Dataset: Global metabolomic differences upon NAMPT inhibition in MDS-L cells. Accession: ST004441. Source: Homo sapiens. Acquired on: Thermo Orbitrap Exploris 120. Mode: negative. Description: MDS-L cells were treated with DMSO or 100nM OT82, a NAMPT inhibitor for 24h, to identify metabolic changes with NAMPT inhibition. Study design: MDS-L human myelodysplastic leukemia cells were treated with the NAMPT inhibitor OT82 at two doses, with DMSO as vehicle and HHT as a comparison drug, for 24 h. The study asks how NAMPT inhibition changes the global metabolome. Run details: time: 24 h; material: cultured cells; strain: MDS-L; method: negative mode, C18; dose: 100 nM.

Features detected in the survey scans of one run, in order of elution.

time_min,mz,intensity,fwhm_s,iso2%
0.68,412.870,4.1e5,2,-
0.68,736.775,3.9e5,2,-
0.68,222.916,3.7e5,5,-
0.68,340.895,3.7e5,3,-
0.68,738.772,3.6e5,2,-
0.68,662.804,3.3e5,1,-
0.68,606.759,2.5e5,4,-
0.68,225.062,4.2e5,2,-
0.68,594.816,3.8e5,2,-
0.68,414.867,3.6e5,3,-
0.68,119.973,3.3e5,6,-
0.68,468.877,2.9e5,3,-
0.68,526.818,2.9e5,2,-
0.68,274.887,2.5e5,5,-
0.68,690.841,2.4e5,2,-
0.69,410.919,4.0e5,2,-
0.69,254.944,3.8e5,2,-
0.69,186.957,3.8e5,4,-
0.69,458.831,3.5e5,2,-
0.69,538.837,3.5e5,4,-
0.69,540.834,3.5e5,4,-
0.69,476.909,3.3e5,3,-
0.69,532.871,3.3e5,1,-
0.69,622.855,3.2e5,3,-
0.69,468.859,3.2e5,4,-
0.69,400.854,3.1e5,5,-
0.69,758.822,2.8e5,3,-
0.69,238.928,2.5e5,5,-
0.69,524.821,2.4e5,3,-
0.69,630.886,4.2e5,3,-
0.69,426.982,3.7e5,3,-
0.69,410.901,3.6e5,4,-
0.69,356.908,3.0e5,5,-
0.69,770.848,2.9e5,2,-
0.69,418.950,2.9e5,7,-
0.69,418.933,2.8e5,6,-
0.69,494.873,2.2e5,4,-
0.69,540.815,2.2e5,4,-
0.70,506.919,4.3e5,5,-
0.70,712.889,4.0e5,3,-
0.70,564.878,3.9e5,5,-
0.70,596.972,3.8e5,3,-
0.70,447.985,3.6e5,3,-
0.70,710.892,3.5e5,2,-
0.70,365.982,3.4e5,3,-
0.70,130.944,3.3e5,2,-
0.70,364.940,3.1e5,6,-
0.70,588.904,3.1e5,6,-
0.70,702.778,3.1e5,4,-
0.70,422.899,3.0e5,3,-
0.70,186.939,2.9e5,3,-
0.70,528.946,2.8e5,6,-
0.70,520.914,2.8e5,5,-
0.70,283.961,2.6e5,6,-
0.70,508.985,2.5e5,2,-
0.70,734.937,2.4e5,6,-
0.70,622.818,2.3e5,2,-
0.70,407.928,2.2e5,4,-
0.70,210.008,2.0e5,3,-
0.70,328.898,4.3e5,4,-
0.70,556.915,3.4e5,3,-
0.70,216.928,3.4e5,5,-
0.70,548.866,3.0e5,5,-
0.70,365.964,2.4e5,5,-
0.70,366.919,2.1e5,6,-
0.70,558.912,2.0e5,2,-
0.70,596.955,3.5e5,6,-
0.70,712.807,3.1e5,5,-
0.70,734.854,3.1e5,4,-
0.70,402.916,2.9e5,5,-
0.70,806.829,2.9e5,4,-
0.70,688.762,2.7e5,4,-
0.70,238.910,2.7e5,5,-
0.70,646.862,2.6e5,3,-
0.70,129.006,2.2e5,10,-
0.70,492.886,1.8e5,2,-
0.70,792.896,1.8e5,2,-
0.71,349.969,4.1e5,6,-
0.71,506.901,4.1e5,6,-
0.71,654.931,3.8e5,5,-
0.71,580.960,3.7e5,7,-
0.71,652.851,3.5e5,5,-
0.71,446.943,3.3e5,6,-
0.71,364.986,2.6e5,6,-
0.71,668.928,2.6e5,5,-
0.71,816.857,2.4e5,4,-
0.71,638.919,2.4e5,3,-
0.71,586.905,1.9e5,2,-
0.71,438.894,1.7e5,5,-
0.71,748.869,3.5e5,5,-
0.71,630.803,3.2e5,5,-
0.71,818.855,2.0e5,4,-
0.71,634.994,1.7e5,2,-
0.72,336.930,3.7e5,4,-
0.72,284.916,3.4e5,4,-
0.72,724.826,3.2e5,5,-
0.72,504.902,2.9e5,3,-
0.72,770.764,2.0e5,2,-
0.72,306.981,1.8e5,2,-
0.72,529.988,1.5e5,4,-
